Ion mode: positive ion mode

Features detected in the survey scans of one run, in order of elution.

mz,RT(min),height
1183.128,3.88,4.7e1
587.101,3.89,5.9e1
592.072,3.89,4.6e1
407.134,3.89,1.0e1
723.038,3.90,5.9e1
102.019,3.90,1.6e1
112.022,3.90,1.4e1
114.969,3.90,1.0e1
115.969,3.91,9.1e0
1243.186,3.92,2.8e1
627.118,3.92,4.3e1
1277.131,3.92,2.9e1
663.041,3.92,2.1e1
1886.200,3.92,1.7e1
649.075,3.93,2.0e1
333.027,3.94,2.6e1
334.027,3.95,1.0e1
179.070,3.95,7.3e0
758.165,3.97,2.4e1
111.024,3.98,2.9e1
159.971,3.98,1.0e1
141.962,3.99,3.4e1
111.987,4.00,1.7e1
435.956,4.02,2.9e1
263.136,4.02,1.3e1
653.265,4.03,4.7e1
127.081,4.03,1.7e1
102.019,4.03,1.6e1
159.965,4.03,1.0e1
659.070,4.05,1.1e1
618.022,4.06,4.1e1
433.091,4.06,3.6e1
957.058,4.06,1.4e1
100.514,4.06,8.3e0
154.991,4.07,9.1e0
433.997,4.08,5.2e1
431.223,4.08,1.8e1
111.022,4.08,2.0e1
112.964,4.08,1.2e1
145.932,4.08,1.0e1
130.014,4.09,1.5e1
610.219,4.10,2.0e1
293.058,4.10,1.7e1
435.000,4.10,1.7e1
431.074,4.11,5.4e1
481.080,4.11,3.0e1
128.953,4.12,3.2e1
151.042,4.13,4.0e1
111.992,4.13,1.3e1
432.089,4.13,1.3e1
691.601,4.14,1.2e1
311.027,4.14,9.1e0
597.117,4.14,9.1e0
1184.136,4.15,3.5e1
331.044,4.15,1.6e1
154.996,4.15,1.2e1
591.569,4.16,3.4e1
1130.214,4.16,3.3e1
593.086,4.16,2.9e1
141.962,4.17,3.2e1
1152.189,4.17,2.4e1
114.979,4.19,1.3e1
337.038,4.19,1.8e1
758.158,4.21,1.2e1
158.008,4.22,3.0e1
112.023,4.22,1.1e1
141.965,4.23,3.3e1
593.082,4.23,9.1e0
186.960,4.24,3.2e1
111.025,4.24,3.0e1
111.988,4.24,1.5e1
610.234,4.24,9.5e0
130.009,4.24,1.3e1
130.973,4.26,4.4e1
619.093,4.28,4.7e1
1245.165,4.28,3.7e1
594.248,4.28,1.8e1
646.062,4.28,1.2e1
102.020,4.30,1.8e1
528.014,4.30,1.5e1
325.519,4.30,7.4e0
182.980,4.30,7.4e0
636.195,4.31,1.6e1
130.013,4.32,1.5e1
338.075,4.33,5.3e1
593.131,4.33,1.1e1
128.959,4.34,3.8e1
112.978,4.35,8.4e0
114.980,4.36,1.1e1
156.965,4.36,1.0e1
536.194,4.37,1.5e1
609.230,4.37,9.1e0
110.022,4.38,1.3e1
779.120,4.39,5.7e1
179.071,4.39,5.5e1
756.128,4.39,5.2e1
759.590,4.39,3.0e1
813.064,4.39,2.4e1
771.142,4.40,2.6e1
114.975,4.40,1.0e1
629.148,4.41,5.8e1
649.090,4.42,3.5e1
1411.249,4.42,3.2e1
802.140,4.42,1.9e1
842.070,4.42,1.7e1
421.034,4.42,9.1e0
611.122,4.43,2.2e1
579.134,4.45,3.7e1
128.957,4.46,3.9e1
130.011,4.46,1.5e1
100.515,4.46,9.1e0
139.028,4.46,7.1e0
111.024,4.47,4.3e1
141.961,4.48,3.2e1
577.110,4.48,1.8e1
736.685,4.49,2.0e1
654.097,4.52,2.5e1
100.515,4.52,9.1e0
596.131,4.53,5.8e1
102.022,4.53,2.2e1
114.976,4.57,1.5e1
110.021,4.57,1.3e1
787.155,4.59,5.5e1
316.209,4.59,1.9e1
115.970,4.59,1.5e1
594.106,4.60,1.1e1
370.228,4.62,3.3e1
363.132,4.62,1.0e1
112.021,4.63,1.7e1
578.132,4.63,8.1e0
186.962,4.63,2.8e1
110.024,4.63,1.6e1
100.513,4.63,1.4e1
112.957,4.64,8.5e0
131.972,4.65,6.8e0
143.041,4.67,8.7e0
609.146,4.68,2.5e1
289.980,4.68,3.1e1
102.018,4.70,1.6e1
445.087,4.71,1.6e1
465.100,4.72,5.2e1
448.076,4.73,5.5e1
117.943,4.74,9.1e0
655.145,4.74,5.8e1
126.966,4.74,7.7e0
339.066,4.75,4.1e1
169.977,4.75,1.0e1
156.967,4.75,8.1e0
141.964,4.76,4.0e1
344.242,4.76,2.2e1
114.977,4.78,1.2e1
236.939,4.78,7.1e0
102.018,4.79,1.8e1
158.003,4.79,3.6e1
100.515,4.79,8.1e0
145.934,4.82,1.5e1
115.974,4.82,1.4e1
110.021,4.82,1.3e1
171.993,4.83,8.2e0
823.144,4.84,5.5e1
856.078,4.84,2.5e1
428.546,4.84,1.1e1
800.133,4.85,2.3e1
177.055,4.86,5.3e1
797.600,4.86,3.2e1
813.115,4.86,2.9e1
782.615,4.86,2.6e1
1565.196,4.87,4.7e1
1566.222,4.87,2.1e1
596.156,4.87,1.1e1
413.044,4.88,3.9e1
791.139,4.88,7.1e0
648.032,4.89,3.7e1
770.149,4.89,3.6e1
786.143,4.89,2.0e1
112.965,4.89,1.1e1
625.149,4.90,2.3e1
128.955,4.91,4.7e1
347.058,4.91,4.6e1
130.011,4.91,1.9e1
158.007,4.92,4.0e1
577.127,4.92,3.6e1
156.969,4.92,1.0e1
110.025,4.94,1.7e1
366.178,4.94,1.6e1
112.967,4.96,1.2e1
355.101,4.96,2.7e1
102.018,5.00,2.3e1
114.975,5.00,1.6e1
671.136,5.01,3.0e1
115.971,5.01,1.4e1
112.022,5.02,2.2e1
130.014,5.02,1.7e1
241.877,5.02,7.1e0
594.231,5.03,2.7e1
566.112,5.03,1.2e1
701.127,5.04,5.0e1
625.242,5.04,7.1e0
158.005,5.06,4.4e1
141.966,5.06,3.7e1
611.154,5.06,2.3e1
100.513,5.07,1.3e1
186.955,5.07,3.5e1
145.931,5.09,1.6e1
626.131,5.10,4.3e1
100.511,5.10,1.0e1
744.163,5.12,1.4e1
128.955,5.12,4.8e1
351.063,5.12,2.0e1
191.142,5.13,1.7e1
186.959,5.14,3.2e1
141.966,5.16,3.1e1
803.163,5.16,1.5e1
209.151,5.17,7.1e0
588.291,5.18,2.1e1
112.022,5.18,1.4e1
800.134,5.18,1.5e1
110.022,5.18,1.4e1
130.014,5.19,2.2e1
171.991,5.20,1.2e1
114.969,5.21,8.4e0
449.088,5.22,1.5e1
158.007,5.23,3.7e1
354.081,5.23,2.6e1
186.961,5.24,2.9e1
112.024,5.24,1.6e1
861.119,5.27,2.9e1
145.937,5.27,1.1e1
829.132,5.28,6.0e1
589.041,5.28,4.3e1
546.016,5.28,1.9e1
143.963,5.28,9.1e0
741.161,5.28,9.1e0
158.002,5.29,3.6e1
494.839,5.29,2.2e1
631.062,5.29,1.3e1
525.098,5.30,4.9e1
829.108,5.30,4.9e1
592.011,5.31,4.7e1
522.220,5.31,2.7e1
1011.141,5.31,1.1e1
508.075,5.31,1.0e1
469.023,5.31,7.1e0
301.065,5.32,4.1e1
141.963,5.32,3.7e1
130.009,5.32,1.2e1
158.007,5.33,3.7e1
301.057,5.33,2.6e1
464.783,5.33,9.1e0
845.144,5.34,4.8e1
102.021,5.34,2.0e1
565.137,5.34,1.2e1
112.964,5.34,1.2e1
815.134,5.36,2.9e1
171.993,5.36,1.3e1
100.516,5.36,1.2e1
186.959,5.38,3.8e1
117.942,5.38,8.1e0
115.972,5.40,1.2e1
131.972,5.41,7.1e0
143.047,5.42,8.1e0
159.969,5.43,1.6e1
130.971,5.44,5.8e1
199.989,5.45,7.6e0
114.976,5.46,1.4e1
659.156,5.47,4.6e1
186.957,5.50,4.5e1
184.992,5.50,8.1e0
141.962,5.52,4.2e1
115.972,5.53,1.6e1
169.977,5.53,1.4e1
711.146,5.54,2.1e1
671.147,5.54,1.9e1
113.971,5.55,5.3e1
139.986,5.55,1.1e1
117.972,5.56,6.8e0
804.153,5.56,7.1e0
271.180,5.57,1.5e1
317.233,5.57,1.3e1
835.222,5.57,1.1e1
130.015,5.60,1.8e1
156.968,5.60,1.2e1
497.182,5.61,1.1e1
741.166,5.61,9.1e0
111.526,5.61,7.1e0
111.990,5.61,2.0e1
141.962,5.64,3.6e1
112.966,5.64,1.1e1
719.164,5.65,4.3e1
599.273,5.66,1.9e1
110.023,5.67,2.0e1
154.992,5.68,1.4e1
102.034,5.68,8.1e0
145.931,5.69,1.8e1
740.103,5.70,1.1e1
128.956,5.71,5.9e1
739.138,5.71,2.5e1
158.005,5.72,3.3e1
102.019,5.72,2.2e1
171.995,5.72,1.4e1
659.101,5.72,8.1e0
580.113,5.73,8.7e0
115.968,5.74,1.6e1
156.967,5.74,1.2e1
186.959,5.75,4.3e1
139.986,5.77,1.0e1
117.938,5.77,7.1e0
413.019,5.78,1.5e1
599.096,5.78,1.0e1
111.994,5.79,1.7e1
331.066,5.79,1.5e1
130.015,5.80,1.9e1
141.963,5.85,3.9e1
110.022,5.85,2.7e1
145.938,5.85,1.5e1
143.956,5.85,7.1e0
128.957,5.88,5.2e1
237.950,5.89,3.5e1
114.973,5.89,1.2e1
121.032,5.90,1.5e1
112.020,5.91,2.3e1
139.992,5.92,1.3e1
143.047,5.94,1.4e1
186.953,5.96,3.8e1
111.523,5.96,9.1e0
111.985,5.99,1.9e1
112.020,6.00,2.7e1
169.974,6.04,1.3e1
775.159,6.05,2.9e1
599.115,6.05,7.1e0
660.171,6.07,1.6e1
100.513,6.08,1.4e1
139.986,6.09,1.0e1
158.007,6.11,3.8e1
925.148,6.11,7.1e0
111.991,6.12,2.5e1
115.968,6.12,1.5e1
113.022,6.12,6.9e0
171.994,6.16,1.7e1
145.932,6.16,1.4e1
111.526,6.16,1.0e1
111.987,6.17,2.3e1
143.045,6.17,1.0e1
112.966,6.20,1.5e1
159.969,6.21,1.8e1
169.975,6.21,1.3e1
823.266,6.22,2.0e1
141.964,6.23,4.3e1
115.086,6.23,7.1e0
186.959,6.24,4.4e1
149.953,6.24,8.1e0
114.975,6.25,1.0e1
143.968,6.26,1.1e1
130.013,6.27,2.2e1
154.995,6.29,1.5e1
139.028,6.29,7.1e0
112.023,6.31,2.3e1
139.989,6.31,1.2e1
156.971,6.32,1.5e1
111.989,6.33,2.0e1
110.022,6.34,1.9e1
128.957,6.36,5.3e1
145.941,6.38,1.5e1
111.524,6.42,8.1e0
130.011,6.43,1.9e1
102.018,6.43,1.7e1
156.968,6.46,1.4e1
143.042,6.46,1.2e1
112.963,6.47,1.4e1
110.023,6.47,1.4e1
141.962,6.49,4.6e1
111.985,6.49,2.2e1
114.974,6.49,1.2e1
158.001,6.49,3.2e1
111.024,6.50,5.5e1
113.017,6.53,6.1e0
117.963,6.54,1.2e1
139.998,6.54,9.1e0
117.939,6.55,7.5e0
158.005,6.56,4.7e1
182.981,6.56,1.2e1
102.019,6.57,2.2e1
159.969,6.58,1.6e1
115.970,6.59,2.3e1
100.516,6.60,1.4e1
169.980,6.60,1.9e1
258.902,6.61,1.1e1
549.271,6.63,2.1e1
112.964,6.63,1.3e1
301.248,6.63,8.9e0
129.955,6.63,8.1e0
117.943,6.66,7.4e0
110.024,6.66,2.0e1
303.865,6.67,8.1e0
130.016,6.68,1.7e1
102.035,6.69,7.8e0
154.988,6.71,1.4e1
102.022,6.71,1.8e1
171.989,6.72,1.5e1
141.966,6.73,4.3e1
